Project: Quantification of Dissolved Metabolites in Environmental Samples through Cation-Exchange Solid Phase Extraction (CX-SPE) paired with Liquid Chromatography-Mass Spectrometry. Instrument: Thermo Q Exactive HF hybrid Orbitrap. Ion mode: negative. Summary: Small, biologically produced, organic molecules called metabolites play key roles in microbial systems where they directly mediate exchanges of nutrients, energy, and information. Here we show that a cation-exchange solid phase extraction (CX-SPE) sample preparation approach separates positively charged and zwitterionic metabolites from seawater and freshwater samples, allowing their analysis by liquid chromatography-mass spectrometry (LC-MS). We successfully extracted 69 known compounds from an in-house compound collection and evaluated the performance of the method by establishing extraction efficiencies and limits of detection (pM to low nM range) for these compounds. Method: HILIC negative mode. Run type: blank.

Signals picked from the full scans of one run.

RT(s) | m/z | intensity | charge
726 | 194.906 | 2.8e5 | -
726 | 61.018 | 1.5e5 | -
726 | 195.906 | 6.8e4 | -
726 | 94.931 | 3.4e4 | -
729 | 226.109 | 3.8e4 | -
729 | 97.003 | 3.4e4 | -
730 | 94.962 | 4.7e4 | -
730 | 94.924 | 3.8e4 | -
731 | 176.057 | 4.4e4 | -
732 | 310.903 | 8.8e4 | -
733 | 114.935 | 1.1e5 | -
733 | 339.200 | 4.2e4 | -
733 | 246.898 | 3.9e4 | -
734 | 204.913 | 8.2e4 | -
734 | 61.998 | 6.3e4 | -
734 | 74.961 | 4.1e4 | -
735 | 159.030 | 6.3e4 | -
735 | 98.966 | 3.5e4 | -
736 | 160.949 | 3.7e4 | -
737 | 94.963 | 3.9e4 | -
738 | 114.935 | 1.0e5 | -
738 | 198.954 | 4.0e4 | -
739 | 93.018 | 4.6e4 | -
740 | 133.040 | 1.7e5 | -
740 | 196.062 | 1.0e5 | -
740 | 142.040 | 8.6e4 | -
740 | 211.074 | 8.0e4 | -
740 | 143.035 | 6.6e4 | -
740 | 147.056 | 6.0e4 | -
740 | 240.089 | 5.8e4 | -
740 | 241.085 | 4.8e4 | -
740 | 219.088 | 3.8e4 | -
740 | 131.061 | 3.7e4 | -
740 | 158.016 | 3.5e4 | -
741 | 141.000 | 1.5e5 | -
741 | 212.132 | 8.4e4 | -
741 | 94.996 | 5.2e4 | -
741 | 78.958 | 5.0e4 | -
741 | 256.915 | 4.4e4 | -
742 | 212.020 | 7.0e4 | -
742 | 93.020 | 5.9e4 | -
742 | 180.926 | 4.4e4 | -
742 | 217.073 | 4.2e4 | -
743 | 322.887 | 6.1e4 | -
744 | 440.861 | 4.2e4 | -
745 | 122.035 | 2.3e5 | -
745 | 139.006 | 1.4e5 | -
745 | 297.154 | 4.2e4 | -
746 | 118.941 | 4.5e4 | -
746 | 258.922 | 3.5e4 | -
747 | 334.897 | 1.5e5 | -
748 | 209.934 | 3.6e4 | -
749 | 242.105 | 4.8e4 | -
750 | 146.035 | 1.3e5 | -
750 | 191.094 | 9.1e4 | -
750 | 76.987 | 7.0e4 | -
750 | 79.029 | 5.8e4 | -
750 | 135.019 | 4.6e4 | -
750 | 172.051 | 4.5e4 | -
750 | 132.039 | 4.4e4 | -
750 | 227.037 | 3.6e4 | -
750 | 197.083 | 3.5e4 | -
750 | 140.071 | 3.5e4 | -
751 | 176.057 | 5.5e4 | -
751 | 164.065 | 4.9e4 | -
752 | 147.029 | 2.5e5 | -
752 | 129.018 | 4.9e4 | -
752 | 212.236 | 4.8e4 | -
753 | 175.024 | 7.0e4 | -
753 | 440.861 | 3.7e4 | -
754 | 177.040 | 7.5e4 | -
754 | 227.032 | 5.9e4 | -
754 | 229.084 | 4.9e4 | -
754 | 68.024 | 3.6e4 | -
754 | 132.029 | 3.6e4 | -
754 | 232.937 | 3.5e4 | -
755 | 108.019 | 2.2e5 | -
755 | 94.004 | 7.9e4 | -
755 | 61.027 | 6.6e4 | -
755 | 215.094 | 5.6e4 | -
755 | 255.100 | 5.5e4 | -
755 | 158.035 | 5.4e4 | -
755 | 123.067 | 4.4e4 | -
755 | 155.045 | 3.4e4 | -
755 | 131.043 | 3.4e4 | -
756 | 212.017 | 7.1e4 | -
756 | 218.105 | 3.5e4 | -
756 | 97.003 | 3.4e4 | -
757 | 61.036 | 7.0e4 | -
758 | 416.146 | 2.8e5 | -
758 | 123.901 | 1.6e5 | -
758 | 391.123 | 1.4e5 | -
758 | 397.114 | 8.4e4 | -
758 | 481.096 | 7.5e4 | -
758 | 158.016 | 4.2e4 | -
758 | 351.143 | 3.7e4 | -
761 | 120.037 | 7.2e4 | -
761 | 374.128 | 4.4e4 | -
761 | 93.045 | 4.3e4 | -
761 | 119.035 | 3.5e4 | -
